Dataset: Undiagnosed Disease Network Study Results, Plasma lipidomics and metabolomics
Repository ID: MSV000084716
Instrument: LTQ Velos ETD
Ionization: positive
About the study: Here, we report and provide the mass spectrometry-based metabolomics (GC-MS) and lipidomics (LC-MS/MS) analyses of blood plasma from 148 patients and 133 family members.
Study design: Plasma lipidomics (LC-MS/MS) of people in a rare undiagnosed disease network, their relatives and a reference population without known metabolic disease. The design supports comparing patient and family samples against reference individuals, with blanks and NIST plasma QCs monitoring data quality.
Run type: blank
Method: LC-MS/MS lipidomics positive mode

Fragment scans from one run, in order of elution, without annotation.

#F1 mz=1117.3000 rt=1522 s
mz | Intensity
----- | -----
149.0452 | 809
221.0847 | 999
222.0855 | 279
225.0432 | 676
226.0433 | 249
239.0950 | 288
266.9993 | 240
281.0514 | 773
282.0518 | 410
283.0488 | 284
285.0102 | 399
299.0625 | 604
300.0616 | 260
341.0186 | 644
342.0187 | 468
343.0170 | 279
355.0712 | 633
356.0722 | 420
357.0705 | 455
359.0292 | 497
360.0297 | 263
361.0273 | 233

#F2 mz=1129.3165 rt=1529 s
mz | Intensity
----- | -----
147.0660 | 194
149.0452 | 797
207.0329 | 178
221.0850 | 999
222.0853 | 197
225.0435 | 630
239.0956 | 297
267.0000 | 194
281.0517 | 802
282.0522 | 224
285.0102 | 423
299.0624 | 561
341.0187 | 682
342.0191 | 274
343.0171 | 207
355.0709 | 814
356.0716 | 342
357.0687 | 268
359.0292 | 518
360.0298 | 218
400.9856 | 177
415.0377 | 207

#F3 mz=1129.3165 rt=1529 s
mz | Intensity
----- | -----
147.0659 | 200
149.0450 | 798
207.0329 | 220
221.0844 | 999
222.0843 | 209
225.0432 | 657
239.0953 | 347
266.9987 | 172
281.0512 | 781
282.0512 | 219
285.0096 | 469
299.0617 | 567
300.0623 | 188
341.0182 | 785
342.0181 | 310
344.9773 | 152
355.0703 | 869
356.0699 | 384
359.0287 | 552
360.0284 | 232
400.9861 | 183
415.0365 | 226

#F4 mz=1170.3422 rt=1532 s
mz | Intensity
----- | -----
313.0978 | 343
439.3168 | 557
629.5439 | 261
841.5548 | 505
999.1289 | 202
1082.0656 | 178
1096.6218 | 425
1115.5609 | 371
1117.9730 | 606
1133.9860 | 873
1138.8412 | 999
1141.6942 | 156
1152.4064 | 602
1154.5513 | 197
1164.6298 | 513

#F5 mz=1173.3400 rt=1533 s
mz | Intensity
----- | -----
344.1669 | 270
558.8423 | 274
577.2872 | 292
636.5447 | 668
873.1299 | 246
905.2075 | 509
997.0560 | 435
1069.4451 | 697
1077.1208 | 281
1099.9667 | 412
1119.9103 | 895
1138.3922 | 732
1140.6877 | 719
1141.6241 | 297
1144.5834 | 957
1145.3020 | 999
1146.8939 | 277
1147.9742 | 304
1154.7408 | 200
1160.4716 | 467
1163.8499 | 339

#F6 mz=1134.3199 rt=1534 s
mz | Intensity
----- | -----
281.0380 | 174
282.0909 | 153
283.0476 | 210
341.9998 | 141
343.0543 | 221
344.0490 | 143
355.0579 | 539
356.0689 | 495
357.0918 | 880
358.0800 | 469
359.0768 | 297
360.0223 | 127
429.1199 | 379
430.1166 | 499
431.0924 | 999
432.0882 | 613
433.0701 | 552
434.0753 | 152
505.1332 | 230
506.1007 | 254
507.1120 | 209
1117.2421 | 483

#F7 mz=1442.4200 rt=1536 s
mz | Intensity
----- | -----
325.0297 | 344
341.0280 | 574
342.0136 | 160
355.0134 | 999
356.1310 | 325
357.1767 | 378
371.0220 | 745
372.1189 | 266
373.0994 | 250
429.1680 | 714
430.0792 | 357
431.1121 | 388
445.1794 | 689
446.2012 | 535
447.1421 | 176
503.1172 | 275
504.2956 | 179
519.1037 | 159
1335.2002 | 252
1353.9613 | 988
1355.0504 | 252
1423.2579 | 316

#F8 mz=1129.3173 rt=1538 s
mz | Intensity
----- | -----
147.0659 | 206
149.0450 | 829
207.0339 | 171
221.0847 | 999
225.0432 | 675
239.0950 | 366
266.9972 | 173
281.0514 | 747
282.0515 | 228
285.0103 | 385
299.0624 | 561
301.0581 | 155
341.0176 | 617
342.0195 | 241
343.0194 | 152
355.0702 | 770
356.0716 | 259
357.0676 | 245
359.0287 | 555
361.0267 | 202
415.0361 | 174
429.0913 | 167

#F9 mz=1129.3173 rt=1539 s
mz | Intensity
----- | -----
147.0653 | 253
149.0450 | 811
207.0322 | 224
221.0846 | 999
222.0849 | 181
225.0434 | 721
239.0945 | 263
266.9995 | 216
281.0513 | 839
282.0527 | 256
285.0096 | 379
299.0622 | 686
300.0623 | 148
341.0186 | 605
342.0175 | 360
355.0699 | 975
356.0707 | 380
359.0289 | 632
360.0289 | 268
400.9838 | 235
415.0345 | 175
429.0886 | 200

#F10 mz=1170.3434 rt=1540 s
mz | Intensity
----- | -----
493.3654 | 279
615.2557 | 527
667.1045 | 230
795.8959 | 359
813.7562 | 374
887.5175 | 332
955.1171 | 248
1027.1450 | 326
1047.3925 | 226
1091.2119 | 201
1098.0345 | 203
1111.0967 | 546
1115.8210 | 581
1117.4756 | 999
1127.6110 | 534
1130.5576 | 287
1131.6477 | 448
1134.5410 | 314
1135.4866 | 356
1141.7211 | 346
1143.5417 | 242
1146.5673 | 292

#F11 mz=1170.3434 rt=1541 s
mz | Intensity
----- | -----
646.7160 | 256
860.6827 | 175
870.8793 | 297
913.8913 | 213
967.1678 | 221
996.0256 | 179
1030.7324 | 501
1069.8324 | 302
1082.7889 | 213
1085.5961 | 177
1096.1177 | 303
1110.0616 | 673
1111.6351 | 613
1116.5851 | 999
1120.2471 | 196
1126.8864 | 702
1142.6547 | 228
1145.6278 | 463
1146.5438 | 375
1149.6252 | 256
1150.2943 | 662
1153.0547 | 672

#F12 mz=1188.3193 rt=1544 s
mz | Intensity
----- | -----
267.0635 | 80
281.0825 | 400
282.0938 | 175
285.1211 | 45
295.2149 | 45
298.9738 | 87
325.0843 | 70
341.0377 | 272
342.0801 | 107
355.1013 | 691
356.0978 | 398
359.0789 | 66
369.0978 | 71
415.0727 | 58
429.1020 | 999
430.1088 | 545
503.1114 | 518
504.1193 | 362
578.2583 | 48
1170.5376 | 44

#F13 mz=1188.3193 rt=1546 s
mz | Intensity
----- | -----
97.1161 | 149
148.1702 | 139
149.0454 | 550
155.0893 | 177
207.0337 | 168
221.0849 | 999
221.9163 | 160
225.0435 | 567
232.8823 | 165
239.0956 | 239
281.0518 | 898
285.0104 | 252
299.0615 | 477
341.0195 | 877
355.0697 | 686
358.3882 | 145
359.0294 | 640
400.9844 | 255
415.0401 | 223
580.6234 | 144
643.0837 | 140
656.2548 | 163

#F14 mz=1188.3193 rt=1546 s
mz | Intensity
----- | -----
250.9248 | 41
267.0680 | 67
281.0135 | 355
298.9695 | 110
324.9894 | 83
327.0556 | 48
340.9996 | 258
355.0314 | 675
359.0684 | 84
415.1787 | 77
429.0776 | 999
503.0546 | 515
1171.0719 | 53

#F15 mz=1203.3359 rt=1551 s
mz | Intensity
----- | -----
149.0452 | 646
207.0333 | 166
221.0847 | 844
225.0434 | 706
239.0952 | 231
267.0005 | 214
281.0511 | 999
282.0520 | 193
285.0093 | 332
299.0621 | 622
300.0628 | 158
341.0184 | 561
342.0195 | 245
344.9779 | 167
355.0710 | 601
356.0719 | 222
359.0290 | 485
360.0286 | 192
400.9860 | 194
415.0376 | 194
416.0368 | 117
429.0895 | 91

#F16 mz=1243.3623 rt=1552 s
mz | Intensity
----- | -----
519.7777 | 309
566.7054 | 193
636.3547 | 218
755.7245 | 460
773.4972 | 329
843.9304 | 287
845.6517 | 262
857.6187 | 348
859.2668 | 411
918.8011 | 208
1026.0062 | 322
1048.6979 | 264
1055.5149 | 265
1156.6368 | 325
1159.4382 | 635
1170.3229 | 482
1187.4778 | 571
1193.2777 | 247
1203.6035 | 256
1220.7344 | 205
1226.2416 | 999
1227.1516 | 877

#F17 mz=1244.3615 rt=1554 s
mz | Intensity
----- | -----
774.3606 | 521
790.2164 | 99
883.6172 | 312
1000.3680 | 340
1017.7209 | 490
1168.0303 | 143
1191.5155 | 504
1194.4894 | 132
1201.2076 | 999
1209.7252 | 400
1210.9817 | 370
1218.8979 | 269
1228.3015 | 630
1235.7512 | 490
1237.6373 | 432

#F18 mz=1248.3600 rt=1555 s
mz | Intensity
----- | -----
281.1338 | 458
341.0865 | 267
355.3282 | 292
415.1580 | 347
488.5012 | 347
503.1573 | 999
608.6733 | 679
789.5330 | 273
836.2890 | 257
850.5302 | 261
1018.6024 | 514
1064.6195 | 295
1159.2760 | 260
1186.2894 | 311
1188.8058 | 417
1195.0414 | 618
1197.0647 | 567
1212.4003 | 420
1213.8953 | 410
1219.0397 | 260
1228.2238 | 315
1232.8800 | 691

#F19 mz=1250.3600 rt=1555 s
mz | Intensity
----- | -----
281.0263 | 224
306.9625 | 255
342.9921 | 241
355.0733 | 355
357.0815 | 274
429.1746 | 962
430.3036 | 492
848.9771 | 308
952.1927 | 317
1162.0370 | 787
1165.6295 | 252
1190.5233 | 736
1191.8735 | 344
1194.9131 | 526
1205.8059 | 302
1208.2443 | 505
1214.9464 | 245
1216.8724 | 230
1217.6223 | 455
1230.9666 | 239
1232.0140 | 999
1233.0466 | 294

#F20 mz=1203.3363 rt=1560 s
mz | Intensity
----- | -----
267.0230 | 68
268.9007 | 58
281.0531 | 308
282.1110 | 117
283.0209 | 110
299.0309 | 68
325.0393 | 98
327.0994 | 86
341.1183 | 214
342.2172 | 98
355.0671 | 586
356.1548 | 245
357.1413 | 232
359.0209 | 96
369.2004 | 63
429.1465 | 999
430.1599 | 462
431.2058 | 429
503.1235 | 550
504.2493 | 306
505.2042 | 398
1187.2446 | 301

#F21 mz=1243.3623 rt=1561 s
mz | Intensity
----- | -----
533.3978 | 316
859.0065 | 361
897.6098 | 625
999.1620 | 252
1034.9430 | 316
1053.5250 | 712
1076.8679 | 324
1087.8661 | 448
1088.4673 | 274
1148.2550 | 310
1153.9532 | 559
1185.6865 | 813
1187.8901 | 462
1188.8812 | 393
1194.8981 | 519
1203.5546 | 302
1204.4191 | 411
1205.7539 | 286
1208.7924 | 431
1210.1788 | 999
1210.8278 | 265
1217.9176 | 483

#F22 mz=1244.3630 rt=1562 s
mz | Intensity
----- | -----
783.9800 | 123
972.1839 | 177
978.9985 | 215
1000.3881 | 119
1007.7437 | 150
1112.0513 | 200
1114.8375 | 235
1121.7955 | 124
1150.2570 | 252
1184.7296 | 230
1191.6987 | 357
1193.1230 | 143
1200.6703 | 227
1201.7397 | 537
1205.8918 | 189
1207.2129 | 213
1208.1295 | 113
1209.1007 | 231
1217.6720 | 128
1226.1754 | 999
1227.2068 | 795
1228.7939 | 114

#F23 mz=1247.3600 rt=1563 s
mz | Intensity
----- | -----
453.2530 | 184
730.5341 | 245
831.7975 | 364
1065.9698 | 187
1092.8813 | 206
1128.9200 | 199
1131.8768 | 208
1159.1515 | 778
1175.4015 | 195
1187.4417 | 457
1189.4254 | 235
1194.6998 | 231
1201.1106 | 267
1202.5692 | 271
1211.1060 | 236
1211.9032 | 333
1214.4841 | 536
1220.3490 | 205
1228.9448 | 718
1229.8049 | 999
1230.4670 | 222
1232.1844 | 187

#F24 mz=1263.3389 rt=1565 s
mz | Intensity
----- | -----
267.0074 | 82
281.0114 | 360
282.0739 | 104
283.1123 | 88
299.0631 | 86
325.0457 | 132
341.0058 | 307
342.0446 | 130
343.0649 | 95
355.0435 | 999
356.0588 | 459
357.0652 | 231
415.0530 | 76
429.0810 | 856
430.0709 | 448
431.0859 | 350
503.1541 | 506
504.1348 | 256
505.0561 | 188
577.0011 | 92
1177.0132 | 66
1246.1726 | 139

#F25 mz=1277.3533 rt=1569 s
mz | Intensity
----- | -----
147.0659 | 233
149.0452 | 988
207.0329 | 259
209.0108 | 146
221.0847 | 999
222.0842 | 172
225.0432 | 768
226.0446 | 156
239.0951 | 275
267.0004 | 206
281.0512 | 804
282.0525 | 172
285.0096 | 433
299.0625 | 676
341.0185 | 635
342.0203 | 228
355.0709 | 604
356.0744 | 175
357.0683 | 200
359.0289 | 496
400.9849 | 220
415.0396 | 218

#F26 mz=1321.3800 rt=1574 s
mz | Intensity
----- | -----
451.1277 | 124
752.4111 | 186
951.4650 | 591
998.2211 | 160
1010.2144 | 614
1166.1160 | 717
1182.0419 | 654
1262.9902 | 375
1264.7697 | 139
1269.9659 | 557
1270.8866 | 465
1275.8574 | 999
1276.8966 | 261
1278.7535 | 316
1280.9700 | 257
1289.6571 | 188
1293.7151 | 287
1294.6737 | 183
1301.8615 | 645
1303.0731 | 483
1306.8711 | 150
1312.5931 | 406

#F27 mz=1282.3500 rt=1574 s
mz | Intensity
----- | -----
281.1214 | 231
282.0178 | 201
283.1483 | 269
341.0703 | 227
342.9924 | 262
355.1336 | 663
356.0935 | 661
357.1890 | 999
358.1375 | 296
359.1526 | 237
429.1290 | 357
430.1685 | 541
431.2055 | 869
432.0822 | 681
433.1953 | 322
503.0757 | 296
504.1884 | 226
505.1716 | 762
506.1556 | 470
507.1591 | 400
1264.7754 | 194
1265.4313 | 647

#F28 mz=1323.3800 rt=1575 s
mz | Intensity
----- | -----
414.9022 | 486
535.5869 | 276
619.1913 | 283
710.7468 | 398
825.6882 | 375
909.9537 | 597
988.0240 | 293
1090.9993 | 469
1181.7173 | 542
1191.4017 | 326
1192.1069 | 347
1235.3320 | 568
1244.9597 | 607
1264.7810 | 536
1267.7512 | 331
1285.8336 | 381
1286.9888 | 637
1294.6486 | 595
1305.6173 | 999
1308.9576 | 387
1319.7477 | 280
1320.9476 | 771

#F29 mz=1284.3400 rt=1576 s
mz | Intensity
----- | -----
281.0445 | 299
283.0805 | 401
355.1921 | 625
356.1588 | 564
357.0919 | 999
358.1438 | 556
359.2021 | 481
429.1966 | 386
430.1053 | 496
431.0632 | 864
432.1076 | 830
433.1707 | 799
434.1763 | 440
435.3118 | 280
506.2642 | 431
507.1616 | 521
1266.8856 | 677

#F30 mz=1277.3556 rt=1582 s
mz | Intensity
----- | -----
265.0738 | 75
267.0164 | 69
281.0835 | 360
282.1490 | 97
283.1475 | 91
295.2859 | 78
325.1396 | 135
327.0096 | 66
341.1097 | 340
343.1234 | 125
355.0535 | 999
356.0804 | 339
357.2025 | 250
429.2001 | 936
430.2270 | 418
431.2065 | 227
503.0688 | 522
504.1390 | 270
505.1373 | 322
1259.2637 | 68
1260.2574 | 155
1261.2938 | 452
